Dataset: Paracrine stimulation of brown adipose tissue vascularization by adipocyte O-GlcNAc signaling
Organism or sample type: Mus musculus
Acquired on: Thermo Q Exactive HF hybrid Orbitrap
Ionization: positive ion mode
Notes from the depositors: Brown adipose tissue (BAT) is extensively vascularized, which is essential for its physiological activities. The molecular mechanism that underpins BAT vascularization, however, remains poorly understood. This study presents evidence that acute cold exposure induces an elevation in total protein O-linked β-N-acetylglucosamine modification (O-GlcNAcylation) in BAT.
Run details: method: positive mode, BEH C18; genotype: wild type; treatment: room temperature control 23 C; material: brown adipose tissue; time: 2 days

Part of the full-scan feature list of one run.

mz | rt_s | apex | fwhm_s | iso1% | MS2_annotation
522.3559 | 575 | 1.7e8 | 2 | 28 | LPC 18:1, C26H52NO7P [M+H]+
280.6546 | 575 | 9.6e6 | 3 | 26 |
288.6407 | 575 | 7.5e6 | 3 | 32 |
303.2317 | 575 | 1.6e7 | 3 | 24 |
325.2136 | 575 | 9.8e6 | 3 | 24 |
320.2582 | 575 | 8.2e6 | 3 | 23 | C20H34NO2+
355.2841 | 576 | 1.0e7 | 3 | 21 |
480.3087 | 576 | 5.9e7 | 3 | 26 | LPE 18:1, C23H46NO7P [M+H]+
544.3381 | 576 | 4.2e7 | 4 | 29 | LPC 18:1, C26H52NO7P [M+Na]+
73.0649 | 576 | 2.4e7 | 3 | - |
372.3107 | 576 | 1.0e7 | 3 | 23 | MG 18:2, C21H38O4 [M+NH4]+
279.2317 | 577 | 6.0e7 | 3 | 19 | C18H31O2+
377.2660 | 577 | 3.1e7 | 3 | 23 |
333.1510 | 577 | 1.3e7 | 3 | 19 |
317.1786 | 577 | 9.0e6 | 3 | 19 |
296.2583 | 577 | 7.6e6 | 3 | 18 | C18H34NO2+
502.2909 | 577 | 6.4e6 | 3 | 26 |
73.0649 | 577 | 2.7e7 | 6 | - |
301.2136 | 577 | 1.7e7 | 3 | 21 |
150.1126 | 577 | 7.0e6 | 3 | - |
323.1955 | 578 | 5.8e6 | 2 | 21 |
87.0805 | 579 | 3.7e7 | 3 | 6 |
480.3453 | 579 | 8.3e6 | 2 | 25 | C24H51NO6P+
256.2634 | 579 | 5.7e8 | 3 | 18 |
278.2454 | 579 | 1.6e8 | 3 | 17 |
511.5204 | 579 | 2.8e7 | 2 | 35 | C32H67N2O2+
533.5026 | 579 | 1.3e7 | 2 | 31 | C32H66N2NaO2+
229.1412 | 580 | 1.2e7 | 12 | 11 |
141.9588 | 580 | 5.4e6 | 4 | - |
438.2981 | 580 | 2.7e7 | 3 | 21 | LPE O-16:1, C21H44NO6P [M+H]+
75.0442 | 580 | 1.1e7 | 6 | - |
101.0962 | 580 | 1.1e7 | 35 | - |
353.2661 | 582 | 5.1e7 | 2 | 21 |
313.2736 | 582 | 1.6e7 | 2 | 20 | C19H37O3+
331.2842 | 582 | 1.3e7 | 2 | 17 |
309.1510 | 582 | 7.8e6 | 3 | 17 |
150.1127 | 582 | 7.8e6 | 4 | - |
293.1788 | 582 | 7.7e6 | 3 | 18 |
87.0806 | 582 | 4.2e7 | 13 | - |
255.2320 | 582 | 7.1e6 | 3 | 19 | C16H31O2+
70.5685 | 583 | 1.1e7 | 4 | - |
304.2609 | 583 | 5.9e8 | 6 | 20 |
288.2870 | 583 | 5.5e6 | 7 | 22 |
282.2789 | 584 | 1.6e9 | 5 | 20 |
563.5513 | 584 | 3.6e8 | 3 | 40 | C36H71N2O2+
585.5335 | 584 | 4.8e7 | 3 | 37 |
265.2527 | 584 | 1.6e7 | 5 | 19 | C18H33O+
464.3140 | 584 | 1.3e7 | 2 | 20 | C23H47NO6P+
70.5687 | 584 | 1.3e7 | 6 | - |
320.2349 | 584 | 1.1e7 | 6 | 18 |
327.3369 | 584 | 7.2e6 | 6 | 24 |
329.2475 | 585 | 5.8e7 | 3 | 23 | C22H33O2+
346.2741 | 585 | 4.0e7 | 3 | 25 | C22H36NO2+
351.2295 | 585 | 3.6e7 | 3 | 21 |
353.2662 | 585 | 1.2e8 | 3 | 21 |
331.2843 | 585 | 3.9e7 | 3 | 20 |
524.3720 | 585 | 1.7e7 | 3 | 29 | LPC 18:0, C26H54NO7P [M+H]+
348.3108 | 585 | 1.5e7 | 3 | 20 |
313.2736 | 585 | 1.4e7 | 3 | 22 | C19H37O3+
70.5692 | 585 | 9.5e6 | 6 | - |
634.5385 | 585 | 7.6e6 | 2 | 41 |
282.2864 | 585 | 6.2e6 | 5 | - |
305.2475 | 586 | 5.5e7 | 2 | 21 |
87.0806 | 586 | 4.2e7 | 2 | - |
327.2293 | 586 | 2.0e7 | 3 | 23 |
322.2739 | 586 | 8.4e6 | 3 | 20 |
359.1667 | 586 | 5.3e6 | 2 | 20 |
343.1944 | 586 | 5.2e6 | 2 | 23 |
87.0805 | 587 | 4.4e7 | 2 | - |
308.2793 | 587 | 7.8e6 | 3 | 16 |
73.0649 | 588 | 2.3e7 | 2 | - |
319.1942 | 588 | 1.2e7 | 4 | 20 |
334.1697 | 588 | 6.2e6 | 4 | 16 |
325.2111 | 588 | 5.6e6 | 3 | 20 |
379.2816 | 588 | 1.1e8 | 2 | 23 |
281.2475 | 588 | 4.5e7 | 3 | 20 | FA 18:2, C18H32O2 [M+H]+
73.0649 | 588 | 3.1e7 | 5 | - |
374.3264 | 588 | 2.1e7 | 2 | 23 | C21H44NO4+
357.2997 | 588 | 2.1e7 | 2 | 22 | C21H41O4+
335.1667 | 588 | 2.0e7 | 4 | 19 |
256.2635 | 588 | 1.6e7 | 3 | 16 |
263.2369 | 588 | 1.6e7 | 3 | 17 | C18H31O+
303.2293 | 588 | 1.4e7 | 3 | 19 |
280.2635 | 588 | 7.2e6 | 4 | 18 | C18H34NO+
339.2891 | 588 | 7.0e6 | 2 | 19 |
599.4352 | 588 | 6.0e6 | 3 | 36 |
87.0805 | 589 | 4.2e7 | 2 | - |
228.1959 | 590 | 6.3e7 | 2 | 15 |
408.3084 | 590 | 1.8e7 | 2 | 23 |
242.2116 | 590 | 5.4e6 | 3 | 16 | C14H28NO2+
524.3717 | 590 | 1.5e8 | 3 | 29 | LPC 18:0, C26H54NO7P [M+H]+
546.3538 | 590 | 1.2e8 | 2 | 28 |
87.0806 | 590 | 4.4e7 | 3 | - |
75.0442 | 591 | 1.2e7 | 11 | - |
101.0962 | 591 | 1.2e7 | 9 | - |
73.0649 | 591 | 2.7e7 | 3 | - |
353.2449 | 591 | 1.5e7 | 3 | 23 |
348.2896 | 591 | 1.4e7 | 3 | 24 |
482.3245 | 591 | 1.1e7 | 3 | 25 |
331.2631 | 591 | 9.7e6 | 3 | 24 |
433.2851 | 592 | 6.6e6 | 3 | 30 |
87.0805 | 593 | 4.4e7 | 2 | - |
228.1959 | 593 | 3.1e7 | 3 | 14 |
244.1908 | 593 | 7.1e6 | 3 | 13 | C13H26NO3+
229.1411 | 594 | 1.4e7 | 12 | - |
307.2631 | 594 | 8.9e6 | 3 | 23 |
353.2449 | 594 | 5.8e6 | 3 | 26 |
329.2450 | 594 | 5.6e6 | 3 | 22 |
73.0649 | 596 | 3.0e7 | 9 | - |
75.0442 | 596 | 1.3e7 | 9 | - |
84.9598 | 596 | 6.3e6 | 10 | - |
116.9860 | 596 | 5.8e6 | 9 | - |
141.9588 | 596 | 5.4e6 | 11 | 3 |
295.1943 | 598 | 5.7e6 | 3 | 18 |
284.2945 | 599 | 1.9e8 | 3 | 20 |
306.2764 | 599 | 1.1e8 | 3 | 20 |
87.0805 | 600 | 4.9e7 | 4 | - |
101.0962 | 600 | 1.3e7 | 9 | - |
321.2099 | 601 | 1.3e7 | 3 | 20 |
150.1126 | 601 | 1.1e7 | 8 | 7 |
337.1823 | 601 | 1.1e7 | 3 | 16 |
355.2606 | 601 | 9.7e6 | 2 | 23 |
258.2427 | 601 | 6.0e6 | 8 | 18 |
134.1177 | 601 | 6.0e6 | 48 | 10 |
350.3052 | 601 | 5.3e6 | 2 | 21 |
310.3102 | 601 | 2.6e8 | 3 | 22 |
332.2921 | 601 | 1.8e8 | 2 | 23 |
283.2631 | 602 | 9.5e6 | 3 | 21 |
381.2973 | 602 | 2.1e8 | 3 | 23 |
87.0806 | 602 | 5.1e7 | 3 | - |
323.2579 | 602 | 1.5e7 | 2 | 23 |
359.3155 | 603 | 3.9e7 | 3 | 22 | MG 18:0, C21H42O4 [M+H]+
376.3422 | 603 | 2.5e7 | 3 | 23 | C21H46NO4+
101.0962 | 603 | 1.4e7 | 2 | - |
75.0442 | 603 | 1.3e7 | 2 | - |
341.3048 | 603 | 1.0e7 | 3 | 20 | C21H41O3+
207.1593 | 603 | 5.7e6 | 46 | 11 |
73.0649 | 603 | 3.1e7 | 3 | - |
116.9860 | 603 | 6.4e6 | 3 | - |
101.0962 | 604 | 1.4e7 | 7 | - |
75.0442 | 604 | 1.2e7 | 2 | - |
73.0649 | 605 | 2.7e7 | 3 | - |
75.0442 | 606 | 1.1e7 | 2 | - |
336.3260 | 606 | 5.2e6 | 3 | 25 | C22H42NO+
84.9598 | 607 | 8.2e6 | 6 | - |
87.0805 | 607 | 5.0e7 | 3 | - |
75.0442 | 607 | 1.3e7 | 3 | - |
141.9588 | 607 | 6.1e6 | 7 | - |
116.9860 | 608 | 9.5e6 | 5 | - |
73.0649 | 609 | 2.7e7 | 3 | - |
87.0805 | 610 | 5.0e7 | 11 | - |
229.1412 | 611 | 1.6e7 | 15 | - |
84.9598 | 611 | 9.4e6 | 4 | - |
75.0442 | 612 | 1.2e7 | 3 | - |
87.0806 | 613 | 4.7e7 | 3 | - |
116.9861 | 613 | 9.5e6 | 9 | - |
101.0962 | 614 | 1.3e7 | 2 | - |
84.9598 | 614 | 1.0e7 | 7 | - |
312.3260 | 615 | 9.5e6 | 4 | 23 | C20H42NO+
73.0649 | 615 | 3.1e7 | 11 | - |
101.0962 | 618 | 1.4e7 | 10 | - |
338.3415 | 618 | 1.3e8 | 3 | 25 |
360.3235 | 618 | 7.3e7 | 3 | 24 |
75.0442 | 618 | 1.4e7 | 10 | - |
675.6757 | 618 | 6.7e6 | 3 | 47 | C44H87N2O2+
87.0806 | 619 | 5.2e7 | 7 | - |
84.9598 | 619 | 9.9e6 | 3 | - |
87.0806 | 620 | 5.0e7 | 2 | - |
101.0963 | 620 | 1.4e7 | 3 | - |
75.0442 | 620 | 1.3e7 | 3 | - |
73.0649 | 621 | 3.0e7 | 3 | - |
84.9598 | 621 | 1.0e7 | 2 | - |
116.9860 | 622 | 1.1e7 | 6 | - |
87.0805 | 623 | 5.2e7 | 2 | - |
101.0963 | 623 | 1.4e7 | 4 | - |
141.9588 | 624 | 7.0e6 | 34 | - |
87.0806 | 625 | 5.0e7 | 3 | - |
73.0649 | 625 | 2.9e7 | 6 | - |
84.9598 | 626 | 1.1e7 | 6 | - |
116.9860 | 626 | 1.1e7 | 5 | - |
101.0963 | 627 | 1.3e7 | 3 | - |
75.0442 | 627 | 1.2e7 | 2 | - |
87.0805 | 629 | 4.9e7 | 2 | - |
229.1411 | 629 | 1.5e7 | 2 | - |
116.9860 | 629 | 1.0e7 | 2 | - |
87.0806 | 630 | 4.7e7 | 2 | - |
229.1411 | 632 | 1.6e7 | 4 | - |
87.0805 | 632 | 5.1e7 | 11 | - |
73.0649 | 632 | 3.0e7 | 4 | - |
75.0442 | 632 | 1.3e7 | 5 | - |
150.1127 | 635 | 6.8e6 | 15 | - |
101.0962 | 636 | 1.3e7 | 2 | - |
73.0649 | 636 | 2.7e7 | 2 | - |
84.9598 | 636 | 1.1e7 | 2 | - |
101.0962 | 637 | 1.4e7 | 8 | - |
73.0649 | 639 | 3.0e7 | 4 | - |
84.9598 | 640 | 1.2e7 | 5 | - |
75.0442 | 642 | 1.1e7 | 3 | - |
84.9598 | 643 | 1.2e7 | 3 | - |
132.9584 | 644 | 6.3e6 | 50 | - |
141.9588 | 644 | 6.2e6 | 3 | - |
101.0963 | 645 | 1.4e7 | 3 | - |
116.9861 | 645 | 1.1e7 | 2 | - |
73.0649 | 645 | 2.9e7 | 3 | - |
150.1127 | 645 | 6.9e6 | 16 | - |
101.0962 | 646 | 1.4e7 | 12 | - |
84.9598 | 646 | 1.2e7 | 12 | - |
87.0805 | 648 | 5.0e7 | 9 | 6 |
73.0649 | 648 | 3.0e7 | 2 | - |
75.0442 | 648 | 1.3e7 | 4 | - |
116.9860 | 648 | 1.3e7 | 7 | - |
73.0649 | 649 | 2.9e7 | 2 | - |
101.0962 | 649 | 1.4e7 | 5 | - |
84.9598 | 649 | 1.2e7 | 4 | - |
141.9588 | 649 | 6.2e6 | 6 | - |
229.1412 | 651 | 1.7e7 | 9 | - |
87.0806 | 652 | 5.1e7 | 2 | - |
87.0805 | 654 | 4.9e7 | 4 | - |
141.9588 | 654 | 6.0e6 | 6 | - |
116.9861 | 655 | 1.1e7 | 2 | - |
87.0805 | 656 | 5.1e7 | 5 | - |
101.0962 | 656 | 1.4e7 | 16 | - |
73.0649 | 656 | 2.9e7 | 4 | - |
75.0442 | 656 | 1.3e7 | 5 | - |
229.1411 | 658 | 1.6e7 | 6 | - |
75.0442 | 658 | 1.2e7 | 2 | - |
116.9860 | 658 | 1.2e7 | 3 | - |
134.1177 | 658 | 5.6e6 | 39 | - |
87.0806 | 659 | 5.4e7 | 2 | - |
73.0649 | 659 | 3.1e7 | 2 | - |
84.9598 | 660 | 1.3e7 | 6 | - |
116.9861 | 660 | 1.3e7 | 6 | - |
73.0649 | 662 | 2.9e7 | 3 | - |
229.1412 | 663 | 1.6e7 | 6 | - |
141.9588 | 664 | 5.8e6 | 29 | - |
73.0649 | 665 | 2.7e7 | 2 | - |
116.9860 | 666 | 1.2e7 | 2 | - |
87.0805 | 668 | 5.2e7 | 9 | - |
73.0649 | 668 | 3.0e7 | 4 | - |
229.1412 | 668 | 1.6e7 | 6 | - |
101.0962 | 668 | 1.4e7 | 10 | - |
75.0442 | 668 | 1.3e7 | 7 | 4 |
116.9860 | 668 | 1.2e7 | 7 | - |
73.0649 | 670 | 2.9e7 | 4 | - |
116.9861 | 671 | 1.0e7 | 3 | - |
87.0806 | 672 | 5.0e7 | 3 | - |
84.9598 | 672 | 1.3e7 | 8 | - |
132.9584 | 673 | 6.2e6 | 47 | - |
84.9598 | 674 | 1.3e7 | 9 | - |
73.0649 | 674 | 2.9e7 | 2 | - |
229.1412 | 674 | 1.7e7 | 5 | - |
150.1127 | 674 | 6.8e6 | 29 | - |
101.0963 | 676 | 1.4e7 | 5 | - |
75.0442 | 676 | 1.3e7 | 8 | - |
87.0805 | 677 | 5.1e7 | 9 | - |
229.1412 | 677 | 1.6e7 | 6 | - |
73.0649 | 677 | 3.0e7 | 6 | - |
73.0649 | 679 | 2.9e7 | 3 | - |
87.0806 | 682 | 5.1e7 | 3 | - |
84.9598 | 682 | 1.3e7 | 3 | - |
87.0805 | 684 | 5.0e7 | 4 | - |
87.0805 | 685 | 5.2e7 | 4 | - |
101.0962 | 685 | 1.4e7 | 11 | - |
75.0442 | 685 | 1.3e7 | 12 | - |
229.1412 | 685 | 1.6e7 | 6 | - |
87.0806 | 686 | 5.2e7 | 2 | - |
84.9598 | 686 | 1.2e7 | 4 | - |
73.0649 | 688 | 2.6e7 | 2 | - |
73.0649 | 689 | 3.1e7 | 6 | - |
116.9861 | 689 | 1.0e7 | 3 | - |
87.0805 | 690 | 5.0e7 | 4 | - |
229.1412 | 690 | 1.7e7 | 5 | - |
73.0649 | 690 | 2.9e7 | 3 | - |
758.5686 | 690 | 1.3e7 | 3 | 44 | PC 34:2, C42H80NO8P [M+H]+
116.9860 | 690 | 1.2e7 | 3 | - |
87.0805 | 695 | 5.1e7 | 5 | - |
73.0649 | 695 | 3.0e7 | 5 | - |
84.9598 | 695 | 1.3e7 | 9 | - |
229.1412 | 695 | 1.7e7 | 7 | - |
75.0442 | 697 | 1.2e7 | 3 | - |
87.0806 | 697 | 4.9e7 | 2 | - |
101.0962 | 698 | 1.4e7 | 4 | - |
84.9598 | 698 | 1.4e7 | 3 | - |
150.1127 | 698 | 7.1e6 | 10 | - |
87.0806 | 699 | 4.9e7 | 2 | - |
73.0649 | 700 | 2.8e7 | 2 | - |
73.0649 | 701 | 3.0e7 | 2 | - |
87.0806 | 701 | 5.2e7 | 9 | - |
116.9861 | 701 | 1.5e7 | 4 | - |
101.0962 | 701 | 1.4e7 | 11 | - |
75.0442 | 701 | 1.3e7 | 17 | - |
131.9616 | 701 | 5.5e6 | 3 | - |
229.1412 | 702 | 1.7e7 | 3 | 12 |
150.1127 | 703 | 7.2e6 | 5 | - |
134.1177 | 703 | 5.7e6 | 44 | - |
161.0123 | 703 | 5.1e6 | 18 | - |
131.9616 | 704 | 5.3e6 | 3 | - |
116.9861 | 706 | 1.2e7 | 3 | - |
73.0649 | 707 | 3.0e7 | 5 | - |
229.1412 | 707 | 1.8e7 | 3 | - |
161.0123 | 707 | 5.3e6 | 8 | - |
131.9616 | 707 | 5.2e6 | 3 | - |
87.0806 | 708 | 5.0e7 | 3 | - |
150.1127 | 708 | 6.7e6 | 8 | - |
132.9584 | 708 | 5.5e6 | 8 | - |
87.0806 | 711 | 5.0e7 | 3 | - |
73.0649 | 711 | 2.9e7 | 5 | - |
101.0963 | 711 | 1.3e7 | 3 | - |
87.0805 | 712 | 4.9e7 | 3 | - |
229.1412 | 712 | 1.8e7 | 5 | - |
131.9616 | 712 | 5.2e6 | 5 | - |
84.9598 | 713 | 1.4e7 | 3 | - |
101.0962 | 713 | 1.3e7 | 2 | - |
73.0649 | 714 | 3.0e7 | 7 | - |
75.0442 | 714 | 1.2e7 | 2 | - |
87.0805 | 715 | 5.0e7 | 3 | - |
116.9860 | 715 | 1.4e7 | 10 | - |
84.9598 | 715 | 1.3e7 | 3 | - |
75.0442 | 716 | 1.3e7 | 3 | - |
101.0962 | 717 | 1.4e7 | 5 | - |
87.0806 | 718 | 4.9e7 | 2 | - |
229.1412 | 718 | 1.7e7 | 9 | - |
87.0805 | 719 | 5.1e7 | 6 | - |
73.0649 | 722 | 2.8e7 | 6 | - |
161.0123 | 723 | 5.3e6 | 16 | - |
131.9616 | 724 | 5.3e6 | 16 | - |
87.0806 | 725 | 4.8e7 | 2 | - |
73.0649 | 726 | 3.0e7 | 7 | - |
84.9598 | 727 | 1.4e7 | 4 | - |
150.1127 | 727 | 7.0e6 | 45 | - |
87.0805 | 728 | 5.2e7 | 5 | - |
101.0962 | 728 | 1.4e7 | 5 | - |
87.0806 | 730 | 5.1e7 | 3 | - |
84.9598 | 730 | 1.3e7 | 5 | - |
73.0649 | 731 | 3.0e7 | 3 | - |
101.0962 | 731 | 1.4e7 | 11 | - |
786.6005 | 731 | 7.6e6 | 5 | 44 | PC 36:2, C44H84NO8P [M+H]+
73.0649 | 732 | 2.9e7 | 5 | - |
87.0806 | 733 | 4.7e7 | 2 | - |
87.0805 | 734 | 4.4e7 | 2 | - |
84.9598 | 735 | 1.4e7 | 4 | - |
87.0805 | 736 | 5.2e7 | 5 | - |
116.9860 | 736 | 1.5e7 | 2 | - |
75.0442 | 736 | 1.3e7 | 5 | - |
131.9616 | 737 | 5.4e6 | 6 | - |
134.1177 | 740 | 5.6e6 | 26 | - |
84.9598 | 740 | 1.4e7 | 5 | - |
116.9861 | 741 | 1.3e7 | 2 | - |
73.0649 | 742 | 3.0e7 | 3 | - |
116.9861 | 742 | 1.5e7 | 3 | - |
101.0962 | 742 | 1.4e7 | 7 | - |
131.9616 | 742 | 5.2e6 | 10 | - |
116.9861 | 744 | 1.2e7 | 4 | - |
87.0806 | 745 | 5.1e7 | 9 | - |
84.9598 | 746 | 1.5e7 | 8 | - |
87.0806 | 748 | 4.7e7 | 3 | - |
87.0806 | 748 | 4.7e7 | 2 | - |
73.0649 | 748 | 2.8e7 | 2 | - |
84.9598 | 748 | 1.4e7 | 3 | - |
87.0806 | 749 | 5.0e7 | 2 | - |
116.9861 | 749 | 1.3e7 | 3 | - |
75.0442 | 749 | 1.3e7 | 18 | - |
131.9616 | 749 | 5.2e6 | 5 | - |
73.0649 | 750 | 2.9e7 | 3 | - |
87.0805 | 750 | 4.9e7 | 3 | - |
75.0442 | 750 | 1.2e7 | 7 | - |
229.1411 | 752 | 1.6e7 | 2 | - |
116.9860 | 752 | 1.4e7 | 3 | - |
101.0085 | 752 | 5.8e6 | 47 | - |
101.0962 | 753 | 1.3e7 | 3 | - |
116.9860 | 753 | 1.2e7 | 3 | - |
84.9598 | 754 | 3.1e7 | 2 | - |
229.1412 | 754 | 1.6e7 | 11 | - |
84.9598 | 755 | 5.6e7 | 2 | - |
87.0806 | 755 | 5.2e7 | 9 | - |
116.9860 | 755 | 5.1e7 | 2 | - |
73.0649 | 755 | 3.0e7 | 9 | - |
132.9584 | 755 | 1.1e7 | 42 | - |
102.9704 | 756 | 5.9e6 | 2 | - |
125.9864 | 756 | 5.7e6 | 2 | - |
84.9598 | 756 | 1.4e8 | 2 | - |
133.0347 | 756 | 8.2e6 | 9 | 3 |
161.0123 | 757 | 3.8e7 | 10 | 4 |
164.9847 | 757 | 1.1e7 | 2 | - |
177.0073 | 757 | 1.0e7 | 11 | 4 |
101.0085 | 757 | 9.8e6 | 7 | 13 |
99.9353 | 757 | 6.9e6 | 6 | - |
291.1115 | 757 | 5.4e6 | 8 | 11 |
116.9860 | 757 | 1.8e8 | 2 | 2 |
131.9616 | 757 | 3.1e7 | 6 | 2 |
149.0124 | 757 | 2.4e7 | 6 | 3 |
134.9966 | 757 | 1.5e7 | 4 | - |
125.9864 | 757 | 1.2e7 | 5 | 3 |
140.9619 | 757 | 1.1e7 | 6 | 3 |
102.9704 | 757 | 7.8e6 | 5 | - |
163.9878 | 757 | 7.2e6 | 6 | 4 |
229.8932 | 757 | 6.2e6 | 4 | 4 |
88.9527 | 757 | 6.1e6 | 6 | - |
84.9598 | 758 | 1.8e8 | 2 | 1 |
132.9584 | 758 | 4.5e7 | 3 | 2 |
